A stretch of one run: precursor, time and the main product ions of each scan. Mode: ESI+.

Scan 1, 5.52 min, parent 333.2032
- 84.0814(35)
- 95.0837(70)
- 97.0986(29)
- 99.0451(35)
- 109.1024(32)
- 119.0840(41)
- 123.1175(33)
- 136.9288(39)
- 145.0705(66)
- 145.0992(33)
- 149.0559(29)
- 164.1210(55)
- 167.0676(47)
- 169.1181(30)
- 173.1347(41)
- 215.1775(35)
- 261.2178(48)
- 264.0348(43)
- 297.2083(40)
- 319.3975(50)
- 331.2015(32)
- 333.2001(1000)

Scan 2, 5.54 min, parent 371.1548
- 111.1103(563)
- 114.8854(667)
- 119.0863(750)
- 120.9742(354)
- 124.0841(458)
- 133.0811(1000)
- 149.1285(417)
- 173.0273(625)
- 189.1102(687)
- 229.0564(646)
- 256.9810(438)
- 274.2193(521)
- 275.2023(583)
- 293.2259(625)
- 324.2132(458)
- 327.1364(417)
- 328.2055(791)
- 329.2131(625)
- 333.2110(791)
- 337.2144(375)
- 348.0047(458)
- 355.3032(646)

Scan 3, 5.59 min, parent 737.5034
- 129.0683(20)
- 161.1283(21)
- 198.1342(21)
- 293.1892(20)
- 297.1732(25)
- 381.2637(20)
- 405.1618(35)
- 447.2958(24)
- 495.2631(20)
- 495.2847(25)
- 534.5596(23)
- 549.6136(24)
- 583.2007(25)
- 659.3488(21)
- 680.2991(25)
- 699.3206(23)
- 704.2587(23)
- 734.3957(21)
- 735.3268(27)
- 735.3941(48)
- 735.4624(33)
- 737.5051(1000)

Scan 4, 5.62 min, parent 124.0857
- 91.9471(98)
- 99.9423(70)
- 116.9726(52)
- 124.0852(1000)

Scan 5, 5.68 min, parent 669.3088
- 199.1519(107)
- 294.8628(107)
- 357.1508(183)
- 367.2244(122)
- 368.2282(94)
- 369.2019(91)
- 372.1598(117)
- 428.2123(135)
- 453.2510(96)
- 487.2684(112)
- 489.2492(193)
- 512.8422(96)
- 516.2841(96)
- 549.2770(124)
- 607.3183(178)
- 608.3497(119)
- 609.2895(353)
- 610.2833(96)
- 611.2974(188)
- 667.3291(802)
- 667.5065(102)
- 669.3123(1000)

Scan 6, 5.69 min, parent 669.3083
- 117.0704(161)
- 227.1807(233)
- 287.2009(206)
- 355.2120(103)
- 357.1447(151)
- 359.2168(312)
- 360.2187(127)
- 363.2392(103)
- 369.2012(116)
- 371.1625(460)
- 372.1639(138)
- 427.2583(127)
- 429.2201(164)
- 487.2845(164)
- 489.2374(146)
- 547.2892(204)
- 607.3115(196)
- 609.2824(190)
- 610.2863(204)
- 667.3312(860)
- 667.4226(116)
- 669.3141(1000)

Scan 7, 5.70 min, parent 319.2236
- 110.9751(65)
- 119.0814(81)
- 122.1010(67)
- 123.0762(70)
- 145.0868(51)
- 150.1298(76)
- 151.0720(87)
- 203.1737(96)
- 209.1466(53)
- 228.1180(67)
- 251.0744(73)
- 260.0502(81)
- 261.8328(96)
- 273.1844(87)
- 278.1377(48)
- 284.1203(51)
- 301.2147(332)
- 302.2158(67)
- 303.0883(79)
- 303.1924(51)
- 317.2051(67)
- 319.2257(1000)

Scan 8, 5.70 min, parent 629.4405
- 144.0761(86)
- 149.0243(42)
- 199.1730(137)
- 202.1062(42)
- 301.2127(298)
- 303.2186(77)
- 310.1885(63)
- 313.2343(57)
- 317.2086(111)
- 317.2487(46)
- 318.2165(51)
- 319.2243(607)
- 320.2285(177)
- 333.2033(1000)
- 334.2063(249)
- 335.1934(91)
- 336.1854(59)
- 353.2070(53)
- 455.3033(54)
- 465.8116(47)
- 595.4082(49)
- 627.3219(59)

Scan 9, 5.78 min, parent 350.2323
- 95.0861(39)
- 131.0267(34)
- 151.1457(70)
- 152.0693(171)
- 155.0787(40)
- 164.0684(60)
- 165.0751(60)
- 179.0933(57)
- 194.1146(42)
- 208.1291(122)
- 211.1636(34)
- 221.1395(37)
- 278.2699(36)
- 280.1565(138)
- 281.1596(40)
- 289.0688(44)
- 304.2280(66)
- 305.0997(39)
- 313.1816(39)
- 332.2179(123)
- 336.7648(56)
- 350.2336(1000)

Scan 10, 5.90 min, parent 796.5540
- 87.0436(136)
- 89.0632(138)
- 137.0764(88)
- 184.0739(68)
- 249.1939(79)
- 256.9814(59)
- 288.2080(107)
- 324.1637(57)
- 326.3282(66)
- 453.2823(57)
- 459.2399(82)
- 464.3264(82)
- 505.1132(66)
- 505.3188(61)
- 615.3239(57)
- 675.3232(73)
- 681.4392(66)
- 686.3873(66)
- 776.5084(61)
- 792.5736(252)
- 793.5643(113)
- 796.5475(1000)

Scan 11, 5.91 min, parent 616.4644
- 87.0443(110)
- 133.0840(145)
- 177.1088(202)
- 226.9133(149)
- 227.9258(87)
- 228.9173(116)
- 243.9420(200)
- 245.9377(91)
- 246.9219(103)
- 247.9403(99)
- 269.9372(188)
- 272.9348(132)
- 287.9483(143)
- 289.9398(91)
- 290.9301(116)
- 309.9525(103)
- 331.9534(91)
- 475.9993(140)
- 540.0049(215)
- 599.4298(219)
- 600.4386(110)
- 616.4669(1000)

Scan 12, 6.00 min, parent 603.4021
- 89.0598(183)
- 93.0706(115)
- 101.0743(142)
- 121.0973(166)
- 159.1138(139)
- 181.1177(119)
- 189.1237(119)
- 210.1229(132)
- 229.1955(298)
- 239.1433(132)
- 289.2173(129)
- 335.1971(115)
- 347.2632(122)
- 349.2365(125)
- 371.1313(129)
- 416.5117(122)
- 529.2957(234)
- 554.8956(115)
- 557.9578(122)
- 561.3720(136)
- 601.3979(169)
- 603.4015(1000)

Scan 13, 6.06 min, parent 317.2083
- 111.1213(28)
- 114.0517(19)
- 152.1378(25)
- 163.1120(20)
- 175.0546(27)
- 187.2242(48)
- 197.1474(18)
- 198.0913(18)
- 246.2344(25)
- 270.0850(22)
- 273.1702(17)
- 280.2331(19)
- 282.2835(16)
- 294.2040(34)
- 299.1565(15)
- 300.2948(38)
- 315.1964(15)
- 317.2068(1000)

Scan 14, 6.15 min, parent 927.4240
- 195.1127(43)
- 305.2249(52)
- 317.2037(53)
- 333.1702(54)
- 339.1892(1000)
- 340.1945(231)
- 351.1874(71)
- 369.1628(46)
- 627.3130(41)
- 627.3919(248)
- 628.3961(108)
- 631.4324(90)
- 633.4109(200)
- 634.4156(82)
- 748.3527(43)
- 807.3696(53)
- 866.4359(53)
- 867.3837(77)
- 923.5645(45)
- 925.4461(98)
- 925.5464(51)
- 927.4244(365)

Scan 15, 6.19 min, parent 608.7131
- 85.0998(120)
- 89.0581(249)
- 127.1455(66)
- 133.0843(301)
- 144.0761(85)
- 165.0898(80)
- 166.0912(70)
- 177.1104(169)
- 188.1037(114)
- 210.1151(70)
- 221.1357(106)
- 247.2042(92)
- 291.2318(91)
- 295.2263(85)
- 317.2076(1000)
- 318.2137(125)
- 451.2307(60)
- 601.3784(112)
- 603.0277(69)
- 606.7192(118)
- 607.0555(97)
- 608.7061(292)

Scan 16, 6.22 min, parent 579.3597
- 85.1006(276)
- 89.0578(917)
- 121.0623(270)
- 124.0789(215)
- 133.0844(726)
- 165.0912(224)
- 166.0902(250)
- 177.1110(556)
- 188.1026(275)
- 199.1243(177)
- 210.1152(227)
- 221.1370(265)
- 232.1299(195)
- 247.2062(243)
- 311.2054(325)
- 407.1957(177)
- 451.2324(168)
- 573.3495(372)
- 573.6888(277)
- 577.3781(217)
- 577.7183(171)
- 579.3576(1000)

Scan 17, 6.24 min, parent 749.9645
- 85.0987(78)
- 87.0432(91)
- 89.0581(289)
- 131.0695(75)
- 133.0843(358)
- 144.0760(61)
- 166.0922(56)
- 177.1117(219)
- 199.1267(59)
- 221.1348(143)
- 243.1520(79)
- 247.2049(124)
- 265.1612(88)
- 291.2306(121)
- 407.1994(77)
- 419.2224(57)
- 452.2402(64)
- 495.2518(68)
- 738.9532(87)
- 746.9742(965)
- 747.4719(1000)
- 747.9717(338)

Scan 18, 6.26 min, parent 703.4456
- 85.0993(64)
- 87.0442(84)
- 89.0577(383)
- 133.0844(455)
- 165.0890(78)
- 166.0877(61)
- 177.1118(238)
- 221.1380(208)
- 247.2059(190)
- 265.1634(97)
- 291.2308(201)
- 309.1906(74)
- 539.2863(59)
- 563.4991(106)
- 691.9547(63)
- 692.4538(100)
- 694.4242(106)
- 694.9337(137)
- 700.4688(438)
- 700.9692(254)
- 701.4720(122)
- 703.4462(1000)

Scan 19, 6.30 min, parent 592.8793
- 85.0996(131)
- 87.0424(121)
- 89.0597(287)
- 121.0628(409)
- 133.0844(527)
- 146.0920(148)
- 165.0904(110)
- 166.0914(123)
- 177.1126(336)
- 199.1295(109)
- 232.1300(144)
- 247.2020(258)
- 265.1615(191)
- 291.2302(312)
- 521.2953(105)
- 581.8812(223)
- 582.3734(114)
- 584.3627(242)
- 584.8694(433)
- 590.4145(135)
- 590.9033(142)
- 592.8781(1000)

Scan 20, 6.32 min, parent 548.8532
- 89.0583(538)
- 90.0604(249)
- 121.0651(322)
- 127.1457(342)
- 133.0837(819)
- 165.0912(417)
- 177.1101(208)
- 188.1067(211)
- 199.1268(495)
- 209.1169(216)
- 210.1153(289)
- 221.1376(216)
- 247.2080(276)
- 276.1562(216)
- 291.2274(372)
- 333.2128(246)
- 451.2354(241)
- 538.3621(286)
- 540.3370(324)
- 540.8477(216)
- 546.3712(292)
- 548.8533(1000)

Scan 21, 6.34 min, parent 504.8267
- 85.0989(357)
- 89.0578(516)
- 127.1446(881)
- 133.0815(619)
- 155.1034(444)
- 165.0945(516)
- 166.0912(405)
- 177.1115(1000)
- 188.0993(381)
- 210.1162(508)
- 221.1408(563)
- 247.2071(714)
- 265.1661(413)
- 291.2399(349)
- 307.2603(349)
- 311.1946(310)
- 431.2619(428)
- 433.2411(595)
- 433.7504(611)
- 497.3233(468)
- 502.3622(476)
- 504.8252(548)

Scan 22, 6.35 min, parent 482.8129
- 85.1013(867)
- 89.0588(655)
- 99.0783(407)
- 121.0646(549)
- 127.1466(593)
- 133.0817(584)
- 144.0753(381)
- 155.0985(1000)
- 165.0860(531)
- 189.1085(496)
- 210.1161(540)
- 227.1263(381)
- 227.1979(575)
- 232.1293(867)
- 263.0290(407)
- 273.2208(398)
- 277.2163(558)
- 279.2318(389)
- 411.7349(947)
- 451.2329(389)
- 479.2472(381)
- 481.2786(655)

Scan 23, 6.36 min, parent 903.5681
- 117.0709(23)
- 117.0900(54)
- 133.0869(64)
- 134.0879(44)
- 147.0779(18)
- 161.1283(18)
- 233.1712(30)
- 253.0997(21)
- 291.2335(18)
- 292.2314(41)
- 327.2001(20)
- 479.2850(23)
- 568.3406(21)
- 613.2543(21)
- 644.3909(21)
- 746.4380(19)
- 817.4595(42)
- 899.6044(60)
- 900.6161(65)
- 901.5441(21)
- 901.5929(28)
- 903.5690(1000)

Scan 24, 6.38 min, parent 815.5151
- 184.0729(35)
- 185.0731(17)
- 189.1740(15)
- 247.2035(20)
- 257.7313(15)
- 271.1592(16)
- 287.1509(16)
- 292.2349(32)
- 587.2595(17)
- 716.3900(16)
- 729.4166(14)
- 760.3764(15)
- 794.5287(18)
- 811.4099(24)
- 811.5594(60)
- 812.4235(27)
- 812.5723(42)
- 813.3785(14)
- 813.4350(22)
- 813.5025(18)
- 814.0097(33)
- 815.5145(1000)

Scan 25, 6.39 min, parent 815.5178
- 89.0575(30)
- 184.0714(30)
- 230.0975(17)
- 247.2018(23)
- 265.1616(18)
- 278.1459(16)
- 292.2326(16)
- 463.2268(30)
- 480.2508(19)
- 481.2738(18)
- 730.4070(31)
- 778.9807(19)
- 794.5344(15)
- 811.3918(42)
- 811.4337(25)
- 811.5693(50)
- 812.0150(16)
- 812.4312(59)
- 813.4127(32)
- 813.4778(20)
- 813.5681(18)
- 815.5146(1000)

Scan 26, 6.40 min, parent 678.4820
- 89.0608(217)
- 119.0833(99)
- 127.1450(78)
- 131.0710(87)
- 133.0834(93)
- 147.0737(71)
- 165.0902(101)
- 177.1065(92)
- 213.7931(87)
- 221.1391(90)
- 235.1299(64)
- 247.2082(175)
- 248.2084(84)
- 291.2276(96)
- 369.1801(67)
- 407.2021(73)
- 597.3219(104)
- 661.4484(141)
- 675.0636(75)
- 675.3961(71)
- 676.4695(89)
- 678.4746(1000)

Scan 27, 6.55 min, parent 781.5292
- 89.0599(10)
- 133.0873(12)
- 177.1104(8)
- 760.5500(7)
- 777.5819(53)
- 778.5791(37)
- 779.4942(5)
- 779.5756(10)
- 781.5294(1000)

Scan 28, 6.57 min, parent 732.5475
- 85.0995(30)
- 87.0411(46)
- 89.0588(123)
- 117.0888(44)
- 133.0879(142)
- 177.1110(93)
- 213.2207(25)
- 221.1367(23)
- 235.1123(22)
- 257.2488(72)
- 277.0363(16)
- 301.2712(24)
- 302.2206(16)
- 435.2097(16)
- 581.2827(16)
- 589.5197(19)
- 639.8882(16)
- 671.4932(18)
- 715.5138(105)
- 716.5386(56)
- 729.4363(18)
- 732.5491(1000)

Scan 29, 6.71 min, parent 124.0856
- 100.9414(19)
- 107.0597(20)
- 124.0858(1000)

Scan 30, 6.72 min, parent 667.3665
- 89.0611(149)
- 135.1140(70)
- 147.0522(61)
- 227.0607(63)
- 270.1427(80)
- 281.1361(127)
- 309.2647(76)
- 321.2440(63)
- 343.2161(63)
- 399.1543(71)
- 427.2867(92)
- 487.3075(124)
- 545.3464(70)
- 547.3256(120)
- 607.3326(168)
- 608.2838(63)
- 608.3519(95)
- 663.4671(71)
- 664.4675(203)
- 665.3845(334)
- 665.4758(68)
- 667.3679(1000)

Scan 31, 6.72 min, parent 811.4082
- 184.0717(701)
- 207.1404(95)
- 343.2185(84)
- 369.2786(159)
- 429.2964(84)
- 511.3027(118)
- 517.2861(110)
- 548.3766(82)
- 570.3587(174)
- 571.3257(146)
- 631.3615(82)
- 647.8588(82)
- 689.2245(92)
- 691.3746(105)
- 749.4003(87)
- 751.2999(97)
- 802.4893(82)
- 807.9850(90)
- 809.4232(363)
- 809.4967(84)
- 809.5370(151)
- 811.4178(1000)

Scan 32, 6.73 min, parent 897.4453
- 117.0898(61)
- 132.0882(53)
- 183.1137(80)
- 198.9666(69)
- 242.2794(70)
- 321.2484(66)
- 377.4175(53)
- 395.2904(66)
- 656.3969(66)
- 657.3551(99)
- 715.3973(58)
- 717.3834(61)
- 755.3437(56)
- 837.4312(114)
- 838.4303(103)
- 839.4466(74)
- 893.4611(66)
- 893.5543(86)
- 895.4656(293)
- 895.5898(59)
- 895.6295(59)
- 897.4471(1000)

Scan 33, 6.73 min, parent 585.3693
- 127.1460(61)
- 133.0853(144)
- 166.0938(70)
- 177.1120(85)
- 188.1029(109)
- 232.1391(89)
- 295.2268(67)
- 315.2882(62)
- 330.7255(59)
- 333.1855(64)
- 357.2819(62)
- 462.2945(88)
- 574.8859(96)
- 578.4875(80)
- 582.3328(273)
- 582.7661(59)
- 582.8947(169)
- 583.0995(73)
- 583.3433(158)
- 583.3788(193)
- 583.5007(126)
- 585.3723(1000)

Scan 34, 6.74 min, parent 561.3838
- 89.0578(1000)
- 135.0894(318)
- 165.0764(288)
- 166.0884(447)
- 177.1159(614)
- 188.1019(386)
- 221.1370(348)
- 232.1248(295)
- 254.1328(379)
- 259.2380(447)
- 307.1910(288)
- 319.2623(364)
- 345.2567(523)
- 409.2326(303)
- 439.2457(318)
- 499.3261(311)
- 549.8944(341)
- 550.3969(394)
- 552.3725(561)
- 552.8681(364)
- 559.3270(326)
- 561.3816(636)

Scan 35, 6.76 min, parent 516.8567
- 89.0576(341)
- 99.1184(152)
- 117.0878(282)
- 133.0838(1000)
- 144.0761(170)
- 168.0193(133)
- 177.1113(387)
- 188.1019(235)
- 199.1234(195)
- 210.1183(211)
- 232.1292(232)
- 243.1538(201)
- 271.2213(133)
- 301.2167(183)
- 377.2069(195)
- 395.2244(155)
- 417.2431(136)
- 495.9441(142)
- 505.8589(158)
- 506.3525(192)
- 508.3423(390)
- 508.8435(384)

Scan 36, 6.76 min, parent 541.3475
- 85.1030(28)
- 89.0565(111)
- 97.0967(26)
- 133.0839(78)
- 155.0986(58)
- 177.1139(88)
- 186.1000(28)
- 188.1062(39)
- 199.1239(66)
- 221.1357(28)
- 254.1460(36)
- 276.1554(36)
- 291.2279(28)
- 377.2189(29)
- 408.2263(32)
- 439.2599(31)
- 530.3564(87)
- 530.8436(36)
- 538.8041(55)
- 538.8625(78)
- 539.3749(130)
- 541.3487(1000)

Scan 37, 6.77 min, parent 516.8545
- 87.0458(143)
- 89.0585(773)
- 115.0733(150)
- 117.0891(347)
- 124.0829(167)
- 133.0833(1000)
- 166.0852(157)
- 175.1255(170)
- 177.1125(187)
- 179.1252(187)
- 188.1038(500)
- 232.1268(263)
- 254.1369(307)
- 276.1562(263)
- 331.0384(150)
- 412.1663(147)
- 417.2417(280)
- 506.3614(290)
- 508.3419(357)
- 508.8438(440)
- 509.3427(147)
- 514.3622(147)

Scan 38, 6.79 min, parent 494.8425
- 87.0419(194)
- 89.0593(1000)
- 133.0848(781)
- 134.0857(152)
- 144.0780(147)
- 166.0839(150)
- 177.1117(461)
- 210.1189(178)
- 221.1385(274)
- 227.2356(150)
- 232.1312(284)
- 243.1494(147)
- 298.1686(154)
- 376.2534(242)
- 377.2165(221)
- 395.2308(502)
- 395.7222(237)
- 486.3296(689)
- 486.8290(286)
- 487.3351(147)
- 493.3162(154)
- 494.8382(267)

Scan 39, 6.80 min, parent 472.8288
- 85.1006(269)
- 89.0582(940)
- 90.0629(200)
- 102.0633(233)
- 133.0852(1000)
- 144.0762(313)
- 166.0879(651)
- 175.0934(179)
- 177.0870(170)
- 177.1093(755)
- 188.1011(269)
- 210.1177(337)
- 232.1288(406)
- 254.1445(230)
- 271.2606(164)
- 333.1895(313)
- 373.2112(708)
- 374.2201(319)
- 377.2278(173)
- 464.3197(973)
- 464.8144(391)
- 472.8260(340)

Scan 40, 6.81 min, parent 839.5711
- 81.0732(5)
- 89.0601(12)
- 148.9279(6)
- 177.1111(8)
- 178.1162(8)
- 284.8789(5)
- 419.2968(8)
- 587.3377(5)
- 599.3519(17)
- 657.3635(5)
- 719.4078(12)
- 779.4184(12)
- 816.5219(6)
- 818.6106(6)
- 819.5808(8)
- 835.6130(61)
- 836.6287(38)
- 837.3849(6)
- 837.4591(32)
- 837.6238(15)
- 839.5722(1000)

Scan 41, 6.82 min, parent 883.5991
- 85.0994(12)
- 89.0581(19)
- 131.0692(7)
- 131.0810(6)
- 132.0751(9)
- 133.0819(17)
- 134.0911(7)
- 216.9096(6)
- 255.2320(6)
- 522.9370(7)
- 599.3093(8)
- 639.9759(7)
- 671.8444(6)
- 700.3875(6)
- 839.5828(5)
- 879.6500(57)
- 880.4591(11)
- 880.6486(35)
- 881.3925(7)
- 881.4801(18)
- 881.6415(10)
- 883.5982(1000)

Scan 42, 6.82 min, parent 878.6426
- 89.0599(214)
- 117.0888(65)
- 125.0911(25)
- 133.0842(162)
- 177.1112(103)
- 178.1124(35)
- 183.2086(103)
- 221.1382(67)
- 227.2363(41)
- 271.2826(27)
- 311.1934(25)
- 313.2754(29)
- 365.9306(25)
- 375.0302(25)
- 491.3907(27)
- 583.3688(28)
- 850.4667(32)
- 861.6096(123)
- 862.6257(39)
- 873.1094(32)
- 875.0065(32)
- 878.6437(1000)

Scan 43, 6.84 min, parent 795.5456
- 133.0839(9)
- 134.0902(7)
- 774.5575(5)
- 791.5932(61)
- 792.5944(32)
- 793.4305(6)
- 793.5904(6)
- 795.5455(1000)

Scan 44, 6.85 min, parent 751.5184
- 89.0553(8)
- 133.0845(15)
- 178.1141(5)
- 513.3246(6)
- 633.3566(7)
- 693.3815(16)
- 747.5612(17)
- 748.5717(23)
- 749.5330(7)
- 749.5714(7)
- 751.5194(1000)

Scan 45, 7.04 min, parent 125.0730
- 84.0559(690)
- 97.0094(759)
- 109.0386(1000)

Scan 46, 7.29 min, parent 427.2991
- 84.0762(27)
- 95.0845(24)
- 113.0952(21)
- 120.0811(111)
- 123.1235(28)
- 125.1182(18)
- 133.0616(22)
- 166.0841(121)
- 167.0854(31)
- 184.0032(23)
- 245.2207(18)
- 265.2537(16)
- 286.2889(25)
- 355.1609(19)
- 365.2910(15)
- 382.3155(15)
- 410.3222(14)
- 425.3555(21)
- 427.3021(1000)

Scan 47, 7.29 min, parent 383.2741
- 133.0201(47)
- 133.0648(50)
- 254.9828(50)
- 264.2646(39)
- 269.1537(32)
- 325.2771(61)
- 338.2134(36)
- 344.9601(29)
- 345.2770(43)
- 381.1558(30)
- 383.2738(1000)

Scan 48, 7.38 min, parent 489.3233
- 83.0820(42)
- 89.0596(159)
- 117.0894(36)
- 133.0833(56)
- 155.0993(47)
- 166.0935(29)
- 171.0982(42)
- 177.1096(135)
- 188.0996(65)
- 189.1086(101)
- 210.1174(40)
- 254.1410(41)
- 276.0473(32)
- 276.1505(37)
- 283.2618(35)
- 343.3211(31)
- 373.2133(74)
- 478.3389(62)
- 478.8401(29)
- 486.8465(37)
- 487.3235(126)
- 489.3244(1000)

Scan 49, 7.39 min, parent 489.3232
- 85.1042(29)
- 89.0580(101)
- 125.0955(30)
- 133.0851(88)
- 144.0748(40)
- 155.0966(26)
- 166.0907(41)
- 177.1127(61)
- 188.1015(49)
- 189.1078(38)
- 199.1249(28)
- 210.1188(34)
- 211.0925(34)
- 254.1380(33)
- 373.2145(105)
- 373.7200(59)
- 377.2158(31)
- 478.3262(101)
- 478.8378(48)
- 481.2568(26)
- 487.3298(76)
- 489.3239(1000)

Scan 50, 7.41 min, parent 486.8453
- 89.0583(698)
- 99.1143(526)
- 100.1181(284)
- 133.0831(655)
- 144.0779(293)
- 166.0887(293)
- 177.1134(526)
- 190.1252(379)
- 210.1199(517)
- 211.2446(284)
- 223.1669(336)
- 232.1390(414)
- 298.1797(457)
- 315.2343(396)
- 351.7061(284)
- 373.2179(1000)
- 396.2517(302)
- 475.8518(474)
- 476.3582(293)
- 478.3220(293)
- 478.8352(500)
- 485.3418(561)

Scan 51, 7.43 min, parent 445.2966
- 89.0612(91)
- 113.1334(51)
- 117.0908(40)
- 133.0914(94)
- 134.0912(47)
- 141.1613(57)
- 143.1028(40)
- 155.1031(44)
- 177.1099(71)
- 184.1051(39)
- 188.1003(39)
- 199.1237(63)
- 232.1241(49)
- 327.2038(40)
- 362.1382(51)
- 380.2282(44)
- 393.8063(41)
- 415.2617(56)
- 427.3842(39)
- 434.2990(60)
- 443.2782(40)
- 445.2937(1000)

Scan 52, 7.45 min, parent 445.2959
- 89.0560(55)
- 99.1138(55)
- 111.0720(91)
- 127.0776(63)
- 133.0841(46)
- 135.1129(48)
- 141.1637(57)
- 155.1106(67)
- 173.1130(42)
- 177.1121(126)
- 235.0945(34)
- 245.0829(51)
- 247.8929(82)
- 363.2904(51)
- 379.3332(38)
- 407.3472(80)
- 443.3007(69)
- 445.2985(1000)

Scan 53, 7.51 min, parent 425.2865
- 87.9746(68)
- 147.1185(61)
- 175.1340(50)
- 255.1354(50)
- 321.2212(41)
- 365.2903(36)
- 421.8432(73)
- 425.2884(1000)

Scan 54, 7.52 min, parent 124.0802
- 83.0583(1000)
- 106.0294(686)

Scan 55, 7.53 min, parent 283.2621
- 112.0480(212)
- 133.0864(232)
- 137.1064(222)
- 164.9273(273)
- 206.8616(172)
- 226.2324(192)
- 228.8968(192)
- 259.8915(414)
- 264.2443(232)
- 283.2657(1000)

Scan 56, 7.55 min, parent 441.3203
- 119.0841(43)
- 200.0076(35)
- 206.1730(54)
- 213.0531(48)
- 228.2611(35)
- 256.2332(60)
- 305.1759(34)
- 405.0929(43)
- 438.5002(99)
- 441.3203(1000)

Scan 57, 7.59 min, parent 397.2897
- 124.0821(63)
- 161.0885(75)
- 163.1492(80)
- 165.1635(68)
- 184.1311(51)
- 339.1574(51)
- 352.3523(126)
- 378.3188(46)
- 395.2623(61)
- 397.2927(1000)

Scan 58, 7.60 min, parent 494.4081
- 89.0571(80)
- 109.0979(26)
- 133.0846(114)
- 175.1349(55)
- 177.1117(52)
- 195.1012(29)
- 233.1857(32)
- 244.1640(30)
- 244.9053(38)
- 283.1752(102)
- 283.2629(1000)
- 284.1865(42)
- 284.2631(77)
- 292.2025(34)
- 307.1520(37)
- 315.8840(34)
- 317.2791(36)
- 370.0814(35)
- 434.2867(39)
- 474.3554(26)
- 477.3792(117)
- 494.4115(112)

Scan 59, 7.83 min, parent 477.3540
- 117.0895(37)
- 123.1119(41)
- 174.1219(44)
- 195.0964(116)
- 196.0340(35)
- 197.1076(34)
- 225.1008(26)
- 251.0455(26)
- 279.1917(29)
- 279.7007(56)
- 313.3131(34)
- 343.2966(26)
- 391.3083(28)
- 477.3524(1000)

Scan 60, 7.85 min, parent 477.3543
- 98.9863(32)
- 120.0914(24)
- 167.0882(17)
- 191.0612(17)
- 194.0936(13)
- 195.0705(34)
- 195.1020(121)
- 196.1083(32)
- 253.0485(14)
- 259.1584(24)
- 346.0327(19)
- 418.2921(17)
- 420.2427(15)
- 433.3135(21)
- 469.2468(15)
- 475.3999(19)
- 475.8420(15)
- 477.3553(1000)

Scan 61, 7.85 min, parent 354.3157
- 79.0207(77)
- 93.0312(64)
- 95.0155(94)
- 99.0628(56)
- 101.0408(105)
- 111.1109(61)
- 113.0754(56)
- 131.0899(66)
- 164.1037(54)
- 173.1379(107)
- 177.1266(77)
- 200.8901(64)
- 264.0747(66)
- 295.2754(71)
- 311.1801(56)
- 311.2758(82)
- 311.8056(71)
- 313.2858(120)
- 331.3047(1000)
- 332.3065(219)
- 333.3068(105)
- 354.3148(82)

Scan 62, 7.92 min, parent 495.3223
- 98.9795(36)
- 121.1055(35)
- 129.0942(45)
- 133.0838(100)
- 150.1337(30)
- 153.1221(30)
- 159.0889(31)
- 165.1648(30)
- 197.0874(47)
- 221.1390(48)
- 240.1099(36)
- 310.0990(43)
- 311.2919(278)
- 338.9209(34)
- 340.1601(47)
- 375.2574(36)
- 399.2429(38)
- 436.3652(36)
- 442.3031(34)
- 465.6573(39)
- 493.2278(36)
- 495.3261(1000)

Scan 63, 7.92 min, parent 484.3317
- 95.0836(486)
- 116.0774(264)
- 117.0910(389)
- 227.2015(417)
- 232.1304(347)
- 245.2172(389)
- 246.1424(389)
- 252.1850(347)
- 311.2431(292)
- 311.2970(1000)
- 312.2927(972)
- 335.2830(264)
- 354.1543(306)
- 424.3612(500)
- 440.3542(306)
- 457.9896(292)
- 481.1932(333)
- 482.3626(264)

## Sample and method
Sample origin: Homo sapiens
Acquired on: maXis
Study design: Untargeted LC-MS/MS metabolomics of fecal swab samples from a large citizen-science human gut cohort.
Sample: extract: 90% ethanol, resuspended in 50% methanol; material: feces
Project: AmericanGut3K dataset
